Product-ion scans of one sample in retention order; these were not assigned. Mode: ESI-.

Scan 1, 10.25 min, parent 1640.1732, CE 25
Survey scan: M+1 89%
BEGIN PEAKS
281.2463 ... 999
303.2311 ... 874
794.5647 ... 603
770.5666 ... 569
283.2635 ... 319
744.5446 ... 98
329.2467 ... 82
820.5723 ... 79
1219.2999 ... 78
471.9430 ... 74
301.5418 ... 74
438.0403 ... 71
167.5215 ... 67
151.5224 ... 59
169.1225 ... 55
166.5279 ... 55
133.9992 ... 54
END PEAKS

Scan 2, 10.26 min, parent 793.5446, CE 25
BEGIN PEAKS
328.2341 ... 999
793.5443 ... 974
329.2372 ... 708
284.2659 ... 623
283.2673 ... 520
327.2307 ... 517
285.2745 ... 384
330.2401 ... 258
284.2400 ... 227
482.3122 ... 152
481.3093 ... 141
140.0100 ... 141
483.3168 ... 124
283.2344 ... 89
285.2419 ... 87
286.2707 ... 86
196.0364 ... 80
331.2620 ... 67
END PEAKS

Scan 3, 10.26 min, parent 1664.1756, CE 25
BEGIN PEAKS
303.2307 ... 999
794.5657 ... 692
283.2622 ... 391
508.3376 ... 92
795.5692 ... 58
259.2412 ... 56
304.2340 ... 39
854.5886 ... 25
88.2842 ... 25
168.0409 ... 23
END PEAKS

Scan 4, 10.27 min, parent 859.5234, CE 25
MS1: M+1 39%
BEGIN PEAKS
327.2308 ... 999
791.5365 ... 905
283.2665 ... 771
328.2344 ... 620
284.2694 ... 579
304.2340 ... 558
305.2374 ... 521
303.2310 ... 341
798.5769 ... 310
306.2395 ... 239
285.2683 ... 200
799.5771 ... 175
480.3084 ... 158
790.5389 ... 124
481.3098 ... 96
797.5855 ... 83
286.2715 ... 83
511.3523 ... 75
END PEAKS

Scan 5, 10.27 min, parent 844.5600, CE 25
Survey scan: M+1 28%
BEGIN PEAKS
303.2309 ... 999
794.5623 ... 429
283.2622 ... 336
508.3369 ... 100
259.2404 ... 73
151.1649 ... 41
204.0220 ... 40
92.0989 ... 40
173.1378 ... 36
END PEAKS

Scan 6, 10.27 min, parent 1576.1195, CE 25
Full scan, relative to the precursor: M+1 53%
BEGIN PEAKS
327.2305 ... 999
790.5335 ... 868
283.2675 ... 620
480.3046 ... 199
331.2648 ... 158
766.5406 ... 149
1043.6049 ... 101
303.2283 ... 97
140.0101 ... 94
343.0664 ... 83
947.9975 ... 82
377.9149 ... 81
405.9183 ... 78
727.9009 ... 76
294.7146 ... 76
195.8196 ... 75
124.3660 ... 72
170.0780 ... 70
END PEAKS

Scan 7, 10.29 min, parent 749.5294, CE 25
BEGIN PEAKS
283.2621 ... 999
749.5273 ... 880
255.2310 ... 665
303.2307 ... 203
304.2347 ... 147
152.9933 ... 98
124.0900 ... 50
539.8588 ... 50
244.2955 ... 48
221.1514 ... 45
END PEAKS

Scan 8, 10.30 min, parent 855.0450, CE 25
BEGIN PEAKS
303.2307 ... 999
794.5659 ... 407
283.2623 ... 385
508.3370 ... 79
259.2415 ... 51
168.0407 ... 27
END PEAKS

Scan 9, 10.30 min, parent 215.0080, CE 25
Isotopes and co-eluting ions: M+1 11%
BEGIN PEAKS
215.0079 ... 999
215.0570 ... 9
215.0471 ... 5
215.1277 ... 5
END PEAKS

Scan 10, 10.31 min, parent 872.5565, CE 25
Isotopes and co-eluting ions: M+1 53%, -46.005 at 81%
BEGIN PEAKS
112.9838 ... 999
226.8835 ... 110
464.0476 ... 47
184.7879 ... 36
790.3682 ... 35
560.9485 ... 33
78.0107 ... 29
END PEAKS

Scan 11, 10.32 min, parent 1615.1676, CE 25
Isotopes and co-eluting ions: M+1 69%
BEGIN PEAKS
303.2310 ... 999
281.2467 ... 971
794.5657 ... 844
744.5507 ... 796
283.2625 ... 411
255.2312 ... 338
795.5667 ... 98
168.0421 ... 94
745.5568 ... 79
303.2704 ... 62
304.2362 ... 56
508.3376 ... 56
282.2501 ... 55
253.2151 ... 49
259.2426 ... 47
87.6521 ... 44
480.3094 ... 39
301.5453 ... 38
END PEAKS

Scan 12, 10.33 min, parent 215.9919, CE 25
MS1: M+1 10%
BEGIN PEAKS
215.9918 ... 999
144.0073 ... 22
END PEAKS

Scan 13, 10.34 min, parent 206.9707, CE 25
BEGIN PEAKS
162.9810 ... 999
206.9708 ... 451
118.9911 ... 145
121.0278 ... 34
END PEAKS

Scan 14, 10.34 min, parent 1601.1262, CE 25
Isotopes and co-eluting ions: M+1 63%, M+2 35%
BEGIN PEAKS
327.2307 ... 999
790.5349 ... 984
283.2675 ... 622
480.3068 ... 166
283.2345 ... 145
301.5457 ... 107
791.5386 ... 69
419.2544 ... 53
87.8369 ... 47
328.2346 ... 45
284.2650 ... 44
702.5114 ... 43
140.0106 ... 42
281.2516 ... 41
229.1952 ... 40
701.5056 ... 39
789.5381 ... 38
78.9572 ... 36
END PEAKS

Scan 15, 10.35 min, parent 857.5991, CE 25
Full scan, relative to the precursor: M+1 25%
BEGIN PEAKS
797.5810 ... 999
307.2623 ... 974
304.2340 ... 756
303.2308 ... 532
281.2466 ... 527
308.2657 ... 483
305.2368 ... 323
284.2654 ... 302
283.2626 ... 271
796.5742 ... 266
282.2508 ... 212
285.2683 ... 125
279.2312 ... 114
96.9584 ... 108
306.2410 ... 85
309.2777 ... 84
168.0413 ... 64
811.5228 ... 50
END PEAKS

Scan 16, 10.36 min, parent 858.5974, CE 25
BEGIN PEAKS
327.2306 ... 999
790.5350 ... 741
283.2673 ... 540
798.5861 ... 231
307.2614 ... 206
308.2656 ... 200
480.3059 ... 152
281.2464 ... 138
283.2341 ... 121
282.2508 ... 99
304.2352 ... 97
309.2691 ... 78
303.2307 ... 57
797.5788 ... 57
305.2371 ... 51
140.0096 ... 49
229.1949 ... 43
96.9585 ... 39
END PEAKS

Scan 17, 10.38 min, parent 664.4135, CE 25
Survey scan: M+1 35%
BEGIN PEAKS
126.9032 ... 999
END PEAKS

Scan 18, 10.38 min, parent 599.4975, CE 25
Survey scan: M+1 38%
BEGIN PEAKS
308.2909 ... 999
569.1783 ... 983
329.7265 ... 847
554.9665 ... 828
129.8605 ... 809
END PEAKS

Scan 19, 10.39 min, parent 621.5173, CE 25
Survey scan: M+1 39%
BEGIN PEAKS
621.5085 ... 999
84.0076 ... 970
610.7589 ... 820
204.1507 ... 757
END PEAKS

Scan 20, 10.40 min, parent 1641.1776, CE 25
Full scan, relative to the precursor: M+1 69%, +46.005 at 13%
BEGIN PEAKS
279.2310 ... 999
303.2307 ... 877
770.5662 ... 754
794.5648 ... 691
283.2621 ... 634
508.3385 ... 113
301.5412 ... 68
771.5624 ... 58
795.5613 ... 50
259.2422 ... 33
830.5953 ... 31
854.5923 ... 26
280.2357 ... 25
85.6179 ... 25
304.2353 ... 25
168.0420 ... 24
770.4065 ... 23
88.2849 ... 23
END PEAKS

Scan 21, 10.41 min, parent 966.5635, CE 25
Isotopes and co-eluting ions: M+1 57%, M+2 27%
BEGIN PEAKS
112.9838 ... 999
180.9715 ... 109
755.0369 ... 72
665.9703 ... 72
899.7889 ... 65
155.8117 ... 56
136.8577 ... 55
END PEAKS

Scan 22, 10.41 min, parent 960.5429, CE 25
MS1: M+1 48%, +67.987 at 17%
BEGIN PEAKS
174.9543 ... 999
146.9591 ... 213
118.9645 ... 68
554.9469 ... 37
867.3766 ... 33
605.5982 ... 32
194.8743 ... 32
470.8658 ... 29
END PEAKS

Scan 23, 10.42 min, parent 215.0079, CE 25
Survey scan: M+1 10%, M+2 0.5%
BEGIN PEAKS
215.0079 ... 999
214.9582 ... 9
END PEAKS

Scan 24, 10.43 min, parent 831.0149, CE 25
BEGIN PEAKS
279.2310 ... 999
770.5663 ... 349
283.2622 ... 324
508.3370 ... 52
168.0412 ... 21
END PEAKS

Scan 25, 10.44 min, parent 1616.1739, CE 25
BEGIN PEAKS
279.2309 ... 999
770.5661 ... 810
283.2621 ... 323
508.3369 ... 54
830.5886 ... 36
85.6175 ... 28
END PEAKS

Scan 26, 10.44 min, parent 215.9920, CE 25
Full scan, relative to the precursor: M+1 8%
BEGIN PEAKS
215.9914 ... 999
144.0072 ... 17
END PEAKS

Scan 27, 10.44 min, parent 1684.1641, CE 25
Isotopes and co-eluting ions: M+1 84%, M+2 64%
BEGIN PEAKS
112.9838 ... 999
301.5275 ... 242
279.2323 ... 189
770.5578 ... 106
407.7668 ... 96
850.5131 ... 94
1045.0837 ... 93
426.0897 ... 91
449.5910 ... 86
323.9835 ... 85
118.2687 ... 78
77.3566 ... 76
END PEAKS

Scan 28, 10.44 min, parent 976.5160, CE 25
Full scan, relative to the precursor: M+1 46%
BEGIN PEAKS
146.9365 ... 999
190.9268 ... 464
102.9472 ... 455
720.1803 ... 120
190.0127 ... 107
546.8538 ... 87
834.6375 ... 85
79.9399 ... 83
80.9880 ... 79
341.9482 ... 78
194.1766 ... 76
409.3867 ... 76
350.1148 ... 70
END PEAKS

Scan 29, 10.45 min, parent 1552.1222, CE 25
BEGIN PEAKS
303.2299 ... 999
301.5355 ... 552
766.5336 ... 505
283.2626 ... 360
571.4957 ... 186
352.6469 ... 181
147.0975 ... 176
628.0759 ... 171
151.1916 ... 160
96.4640 ... 148
END PEAKS

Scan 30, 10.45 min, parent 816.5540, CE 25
BEGIN PEAKS
327.2304 ... 999
309.2781 ... 868
816.5552 ... 749
279.2299 ... 543
506.3249 ... 307
756.5648 ... 250
283.2391 ... 239
614.0722 ... 231
397.2867 ... 230
263.8867 ... 220
209.0518 ... 195
END PEAKS

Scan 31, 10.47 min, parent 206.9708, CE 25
BEGIN PEAKS
162.9810 ... 999
206.9707 ... 452
118.9912 ... 145
121.0278 ... 30
END PEAKS

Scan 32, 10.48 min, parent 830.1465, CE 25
BEGIN PEAKS
227.2700 ... 999
227.2458 ... 874
110.9305 ... 638
695.2305 ... 557
109.9873 ... 554
279.2311 ... 494
197.0470 ... 462
101.0913 ... 456
END PEAKS

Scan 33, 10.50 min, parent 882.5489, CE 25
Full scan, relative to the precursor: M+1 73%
BEGIN PEAKS
96.9584 ... 999
304.2323 ... 38
822.5934 ... 33
191.7683 ... 30
570.1512 ... 30
520.2221 ... 30
95.8690 ... 29
110.9275 ... 29
304.9114 ... 27
303.2270 ... 26
END PEAKS

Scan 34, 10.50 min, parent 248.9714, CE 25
BEGIN PEAKS
248.9714 ... 999
79.9822 ... 10
137.9694 ... 8
END PEAKS

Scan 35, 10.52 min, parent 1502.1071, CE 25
BEGIN PEAKS
281.2467 ... 999
716.5190 ... 631
255.2311 ... 462
452.2727 ... 54
281.2111 ... 37
196.0360 ... 30
675.2682 ... 26
389.8221 ... 23
106.9427 ... 22
127.5986 ... 21
END PEAKS

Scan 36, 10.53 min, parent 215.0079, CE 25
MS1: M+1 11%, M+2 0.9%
BEGIN PEAKS
215.0079 ... 999
215.0569 ... 10
215.1271 ... 7
215.0471 ... 6
214.9590 ... 6
END PEAKS

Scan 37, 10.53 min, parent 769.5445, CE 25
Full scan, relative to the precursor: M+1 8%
BEGIN PEAKS
304.2343 ... 999
305.2374 ... 680
303.2307 ... 590
769.5441 ... 492
284.2657 ... 434
283.2624 ... 274
285.2687 ... 240
306.2402 ... 214
482.3138 ... 79
286.2701 ... 74
260.2444 ... 63
481.3098 ... 57
140.0097 ... 53
483.3169 ... 47
259.2406 ... 46
196.0358 ... 41
261.2477 ... 35
END PEAKS

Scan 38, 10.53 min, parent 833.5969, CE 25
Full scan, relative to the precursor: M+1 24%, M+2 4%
BEGIN PEAKS
280.2342 ... 999
773.5759 ... 785
279.2310 ... 777
281.2375 ... 583
284.2654 ... 321
283.2618 ... 278
772.5722 ... 170
285.2684 ... 165
282.2404 ... 130
771.5639 ... 80
510.3449 ... 57
279.1965 ... 42
168.0406 ... 34
224.0690 ... 29
286.2717 ... 28
110.9323 ... 28
511.3450 ... 26
509.3413 ... 25
END PEAKS

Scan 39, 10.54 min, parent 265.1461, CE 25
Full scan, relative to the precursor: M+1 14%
BEGIN PEAKS
265.1461 ... 999
96.9582 ... 60
END PEAKS

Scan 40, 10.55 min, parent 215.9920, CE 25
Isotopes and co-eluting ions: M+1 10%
BEGIN PEAKS
215.9917 ... 999
144.0070 ... 21
END PEAKS

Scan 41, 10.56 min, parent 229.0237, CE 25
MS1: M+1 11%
BEGIN PEAKS
229.0236 ... 999
211.1325 ... 9
END PEAKS

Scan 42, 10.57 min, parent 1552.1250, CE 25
BEGIN PEAKS
303.2308 ... 999
766.5352 ... 546
283.2623 ... 392
480.3060 ... 88
259.2408 ... 55
301.5398 ... 46
767.5280 ... 33
304.2353 ... 28
196.0356 ... 25
140.0099 ... 24
85.1698 ... 21
END PEAKS

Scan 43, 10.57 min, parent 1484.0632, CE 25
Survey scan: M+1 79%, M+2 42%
BEGIN PEAKS
303.2307 ... 999
281.2469 ... 678
766.5356 ... 521
716.5181 ... 411
283.2622 ... 381
255.2305 ... 236
480.3018 ... 87
253.2166 ... 60
140.0098 ... 60
259.2420 ... 47
1282.8195 ... 41
1209.2355 ... 39
452.2711 ... 37
176.9324 ... 33
392.2114 ... 33
END PEAKS

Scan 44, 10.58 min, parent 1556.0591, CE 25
BEGIN PEAKS
303.2309 ... 999
283.2624 ... 488
766.5356 ... 410
480.3080 ... 80
304.2343 ... 76
767.5370 ... 73
259.2409 ... 67
140.0100 ... 28
284.2668 ... 27
78.9574 ... 26
301.5519 ... 24
196.0360 ... 23
END PEAKS

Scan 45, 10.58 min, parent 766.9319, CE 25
BEGIN PEAKS
303.2307 ... 999
283.2622 ... 460
259.2412 ... 78
480.3069 ... 78
140.0100 ... 37
196.0363 ... 29
END PEAKS

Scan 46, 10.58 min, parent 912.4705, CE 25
BEGIN PEAKS
580.2303 ... 999
820.4528 ... 712
536.2401 ... 416
285.9759 ... 340
600.1996 ... 316
552.2307 ... 221
534.2258 ... 151
439.9174 ... 97
100.0760 ... 95
END PEAKS

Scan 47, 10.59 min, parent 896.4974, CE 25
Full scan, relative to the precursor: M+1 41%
BEGIN PEAKS
896.4918 ... 999
564.2571 ... 421
303.2310 ... 283
433.1875 ... 266
297.9995 ... 254
584.2271 ... 155
126.9034 ... 137
283.2621 ... 99
196.0373 ... 74
121.8611 ... 73
328.8618 ... 64
279.9891 ... 61
101.9187 ... 61
158.1259 ... 56
END PEAKS

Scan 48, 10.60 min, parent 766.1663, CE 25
BEGIN PEAKS
303.2314 ... 999
283.2627 ... 600
231.1736 ... 459
131.0313 ... 400
181.0054 ... 392
339.4167 ... 388
255.8060 ... 380
134.0325 ... 359
138.9695 ... 352
95.0846 ... 343
END PEAKS

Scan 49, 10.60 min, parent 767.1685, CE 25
BEGIN PEAKS
303.2308 ... 999
283.2623 ... 425
480.3066 ... 88
259.2413 ... 73
140.0099 ... 36
196.0362 ... 27
END PEAKS

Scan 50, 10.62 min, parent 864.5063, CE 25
BEGIN PEAKS
96.9584 ... 999
327.2307 ... 379
804.5874 ... 347
283.2388 ... 155
494.3572 ... 100
79.9555 ... 52
303.2297 ... 48
462.2779 ... 35
347.0619 ... 34
282.9752 ... 33
409.4240 ... 32
END PEAKS

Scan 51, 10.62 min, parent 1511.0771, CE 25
BEGIN PEAKS
281.2466 ... 999
303.2309 ... 938
283.2621 ... 427
766.5348 ... 402
742.5341 ... 360
480.3069 ... 90
279.2313 ... 82
259.2407 ... 54
140.0096 ... 50
307.2621 ... 44
196.0362 ... 40
767.5386 ... 39
282.2493 ... 33
478.2890 ... 31
304.2350 ... 30
743.5369 ... 29
281.2107 ... 28
78.9573 ... 26
END PEAKS

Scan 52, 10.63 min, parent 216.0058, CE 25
BEGIN PEAKS
144.0070 ... 999
END PEAKS

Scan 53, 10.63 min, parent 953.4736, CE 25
BEGIN PEAKS
529.2238 ... 999
549.1927 ... 342
621.2346 ... 307
575.2281 ... 234
308.9694 ... 210
280.9738 ... 168
593.2361 ... 157
294.1692 ... 154
473.1940 ... 151
423.9598 ... 149
540.9229 ... 137
379.2298 ... 118
106.8769 ... 116
END PEAKS

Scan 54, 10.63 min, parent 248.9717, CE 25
BEGIN PEAKS
248.9714 ... 999
89.1813 ... 11
141.6530 ... 11
END PEAKS

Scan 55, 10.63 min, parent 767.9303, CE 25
BEGIN PEAKS
303.2307 ... 999
304.2341 ... 877
283.2622 ... 489
284.2656 ... 335
481.3101 ... 82
259.2410 ... 77
480.3052 ... 70
140.0100 ... 65
260.2448 ... 63
196.0361 ... 46
END PEAKS

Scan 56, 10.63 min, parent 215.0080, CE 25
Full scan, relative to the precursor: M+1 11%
BEGIN PEAKS
215.0078 ... 999
215.0562 ... 9
214.9590 ... 7
215.0466 ... 6
END PEAKS

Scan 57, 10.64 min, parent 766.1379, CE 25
BEGIN PEAKS
303.2313 ... 999
283.2628 ... 374
228.7727 ... 234
434.7358 ... 153
715.7659 ... 150
245.7392 ... 140
END PEAKS

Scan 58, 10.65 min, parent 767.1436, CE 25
BEGIN PEAKS
303.2307 ... 999
283.2623 ... 432
480.3064 ... 81
259.2413 ... 67
140.0098 ... 37
196.0360 ... 26
END PEAKS

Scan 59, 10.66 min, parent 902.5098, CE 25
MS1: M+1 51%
BEGIN PEAKS
303.2308 ... 999
766.5347 ... 729
283.2621 ... 402
480.3064 ... 83
112.9837 ... 79
856.5003 ... 70
834.5211 ... 65
259.2402 ... 57
690.7010 ... 33
294.1908 ... 29
755.5571 ... 29
356.3578 ... 27
END PEAKS

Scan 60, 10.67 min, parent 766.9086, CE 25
BEGIN PEAKS
303.2307 ... 999
283.2622 ... 466
480.3065 ... 84
259.2410 ... 70
140.0099 ... 36
196.0365 ... 26
END PEAKS

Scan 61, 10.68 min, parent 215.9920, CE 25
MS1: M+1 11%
BEGIN PEAKS
215.9917 ... 999
144.0071 ... 22
END PEAKS

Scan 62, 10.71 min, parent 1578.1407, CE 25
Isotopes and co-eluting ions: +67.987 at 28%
BEGIN PEAKS
303.2308 ... 999
766.5352 ... 497
283.2622 ... 400
480.3065 ... 91
259.2409 ... 62
304.2351 ... 41
767.5350 ... 39
140.0101 ... 33
196.0363 ... 24
END PEAKS

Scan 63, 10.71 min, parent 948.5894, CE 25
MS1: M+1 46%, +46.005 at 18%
BEGIN PEAKS
112.9839 ... 999
544.7628 ... 56
663.1517 ... 46
790.3799 ... 43
END PEAKS

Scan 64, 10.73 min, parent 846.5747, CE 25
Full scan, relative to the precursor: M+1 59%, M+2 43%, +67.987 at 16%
BEGIN PEAKS
305.2463 ... 999
796.5811 ... 465
283.2619 ... 350
508.3366 ... 50
168.0407 ... 41
305.2866 ... 38
279.2319 ... 24
110.9257 ... 23
786.5943 ... 22
115.1442 ... 21
404.9534 ... 20
END PEAKS

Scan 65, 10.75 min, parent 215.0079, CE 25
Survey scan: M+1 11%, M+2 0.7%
BEGIN PEAKS
215.0079 ... 999
214.9590 ... 8
215.0562 ... 7
215.1268 ... 6
END PEAKS

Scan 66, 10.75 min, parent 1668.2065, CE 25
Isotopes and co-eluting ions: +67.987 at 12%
BEGIN PEAKS
305.2464 ... 999
796.5818 ... 770
283.2621 ... 334
508.3371 ... 66
797.5848 ... 51
856.6226 ... 25
88.5081 ... 24
306.2522 ... 21
END PEAKS

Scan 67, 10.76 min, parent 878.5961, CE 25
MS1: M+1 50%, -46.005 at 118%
BEGIN PEAKS
878.5985 ... 999
279.2310 ... 621
742.5362 ... 433
283.2659 ... 371
327.2314 ... 242
818.5593 ... 108
832.5155 ... 76
508.3379 ... 65
810.5330 ... 57
168.0421 ... 56
480.3106 ... 45
279.2643 ... 42
80.9590 ... 35
328.1631 ... 35
863.9750 ... 34
248.7530 ... 34
726.4005 ... 33
387.2407 ... 32
END PEAKS

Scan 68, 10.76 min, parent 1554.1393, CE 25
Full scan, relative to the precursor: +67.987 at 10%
BEGIN PEAKS
279.2307 ... 999
742.5347 ... 443
283.2620 ... 332
480.3059 ... 48
743.5378 ... 38
280.2338 ... 37
END PEAKS

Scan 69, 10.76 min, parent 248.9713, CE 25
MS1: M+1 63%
BEGIN PEAKS
248.9714 ... 999
112.9847 ... 11
197.2060 ... 11
END PEAKS

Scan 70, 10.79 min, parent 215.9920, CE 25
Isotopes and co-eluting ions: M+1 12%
BEGIN PEAKS
215.9919 ... 999
144.0073 ... 19
END PEAKS

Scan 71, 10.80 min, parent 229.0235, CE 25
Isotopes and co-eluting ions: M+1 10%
BEGIN PEAKS
229.0236 ... 999
211.1327 ... 7
END PEAKS

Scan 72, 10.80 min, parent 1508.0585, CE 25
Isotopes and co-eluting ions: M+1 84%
BEGIN PEAKS
279.2311 ... 999
742.5306 ... 370
283.2627 ... 342
301.5322 ... 116
480.3065 ... 51
1131.6097 ... 36
105.5657 ... 31
196.5959 ... 30
144.8895 ... 29
355.3986 ... 28
END PEAKS

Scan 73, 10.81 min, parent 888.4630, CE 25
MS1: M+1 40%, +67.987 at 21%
BEGIN PEAKS
796.4531 ... 999
580.2327 ... 935
576.1992 ... 460
536.2408 ... 391
112.9842 ... 290
285.9768 ... 267
532.2098 ... 236
283.2624 ... 232
279.2301 ... 169
534.2269 ... 161
241.0105 ... 154
530.1948 ... 128
618.3279 ... 112
305.2427 ... 103
576.7493 ... 102
END PEAKS

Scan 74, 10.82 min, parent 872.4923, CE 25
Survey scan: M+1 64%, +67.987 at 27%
BEGIN PEAKS
872.4917 ... 999
279.2305 ... 323
564.2569 ... 313
409.1865 ... 220
560.2286 ... 204
327.2292 ... 196
297.9993 ... 192
297.2773 ... 183
804.5396 ... 124
96.9582 ... 113
304.2333 ... 99
298.2787 ... 81
126.9030 ... 75
112.9828 ... 63
303.2327 ... 59
811.5907 ... 57
413.2199 ... 51
279.9912 ... 48
END PEAKS

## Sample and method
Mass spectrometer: Thermo Q Exactive Plus Orbitrap
Study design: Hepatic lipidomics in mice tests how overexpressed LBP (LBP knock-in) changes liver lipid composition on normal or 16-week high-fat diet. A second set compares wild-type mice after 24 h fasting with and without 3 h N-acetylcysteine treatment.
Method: negative mode, reversed phase C18
Run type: pooled QC
Sample: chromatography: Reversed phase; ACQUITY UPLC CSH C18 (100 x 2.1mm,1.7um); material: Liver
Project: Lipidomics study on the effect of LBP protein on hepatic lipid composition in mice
